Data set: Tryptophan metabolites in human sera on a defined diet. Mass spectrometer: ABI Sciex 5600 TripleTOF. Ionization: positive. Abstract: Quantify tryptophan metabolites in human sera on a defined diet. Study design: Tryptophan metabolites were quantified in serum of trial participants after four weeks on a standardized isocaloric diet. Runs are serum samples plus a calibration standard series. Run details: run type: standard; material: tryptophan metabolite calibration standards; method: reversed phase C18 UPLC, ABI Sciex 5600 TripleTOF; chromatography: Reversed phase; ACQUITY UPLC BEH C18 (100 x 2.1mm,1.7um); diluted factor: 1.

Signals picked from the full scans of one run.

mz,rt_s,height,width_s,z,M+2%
153.071,290,9.4e1,124,-,-
139.977,290,7.8e1,34,-,-
199.191,290,6.3e1,18,-,-
79.006,295,1.0e2,115,-,-
136.126,295,4.7e1,23,-,-
253.936,299,7.0e1,28,-,-
255.262,299,4.8e1,23,-,-
81.039,299,4.2e1,21,-,-
179.003,301,1.0e2,16,-,-
221.140,301,6.2e1,32,-,-
61.012,304,1.5e2,18,-,-
172.014,304,1.1e2,18,-,-
195.141,304,1.0e2,18,-,-
68.998,304,9.0e1,23,-,-
260.918,304,7.6e1,23,-,-
137.109,304,5.0e1,18,-,-
341.137,306,2.3e2,64,-,-
115.951,306,2.3e2,21,-,-
163.958,306,2.3e2,11,-,-
110.070,306,2.2e2,18,-,-
218.890,306,2.2e2,16,-,-
128.082,306,2.1e2,51,-,-
147.127,306,1.9e2,14,-,-
155.987,306,1.8e2,37,-,-
165.108,306,1.7e2,9,-,-
195.970,306,1.7e2,14,-,-
121.039,306,1.6e2,83,-,-
154.982,306,1.5e2,55,-,-
95.093,306,1.5e2,14,-,-
253.211,306,1.5e2,18,-,-
179.126,306,1.4e2,32,-,-
176.995,306,1.4e2,14,-,-
139.090,306,1.4e2,30,-,-
124.052,306,1.4e2,14,-,-
121.112,306,1.4e2,14,-,-
184.118,306,1.3e2,18,-,-
145.049,306,1.3e2,21,-,-
187.980,306,1.2e2,46,-,-
146.946,306,1.2e2,28,-,-
143.096,306,1.2e2,92,-,-
152.085,306,1.1e2,41,-,-
125.998,306,1.1e2,48,-,-
123.128,306,9.6e1,57,-,-
95.057,306,9.4e1,30,-,-
151.127,306,9.3e1,80,-,-
191.126,306,8.9e1,34,-,-
154.103,306,8.0e1,28,-,-
133.041,306,7.5e1,110,-,-
108.054,306,6.7e1,46,-,-
132.115,306,6.2e1,23,-,-
184.981,308,1.0e2,37,-,-
150.092,311,2.3e2,16,-,-
169.108,311,2.2e2,37,-,-
206.047,311,2.1e2,12,-,-
270.310,311,2.0e2,23,-,-
141.081,311,1.7e2,23,-,-
123.093,311,1.5e2,46,-,-
132.975,311,1.5e2,18,-,-
213.946,311,1.1e2,46,-,-
197.148,311,1.1e2,46,-,-
144.975,311,1.1e2,64,-,-
201.112,311,1.0e2,14,-,-
189.957,311,8.5e1,23,-,-
119.099,311,8.0e1,18,-,-
158.480,311,7.2e1,25,-,-
159.061,311,6.2e1,18,-,-
105.079,311,5.0e1,32,-,-
173.981,311,4.9e1,28,-,-
286.956,313,8.2e1,23,-,-
215.917,313,6.6e1,32,-,-
185.981,315,1.2e2,14,-,-
141.107,318,1.1e2,14,-,-
225.937,318,7.0e1,14,-,-
125.978,320,2.3e2,32,-,-
181.950,320,2.1e2,14,-,-
355.154,320,2.0e2,14,-,-
234.890,320,1.9e2,9,-,-
140.083,320,1.9e2,83,-,-
110.019,320,1.9e2,28,-,-
196.906,320,1.6e2,21,-,-
172.115,320,1.4e2,53,-,-
139.053,320,1.4e2,9,-,-
193.941,320,1.4e2,14,-,-
223.194,320,1.3e2,14,-,-
138.068,320,1.2e2,34,-,-
230.130,320,1.2e2,25,-,-
271.297,320,1.2e2,9,-,-
112.085,320,1.2e2,16,-,-
127.091,320,1.0e2,18,-,-
184.118,320,1.0e2,39,-,-
129.966,320,9.8e1,55,-,-
177.073,320,9.8e1,14,-,-
112.615,320,9.6e1,21,-,-
143.003,320,8.3e1,23,-,-
176.109,320,8.1e1,25,-,-
100.120,320,7.7e1,32,-,-
122.092,320,7.7e1,30,-,-
127.969,320,7.0e1,16,-,-
290.895,320,7.0e1,16,-,-
162.990,320,5.2e1,9,-,-
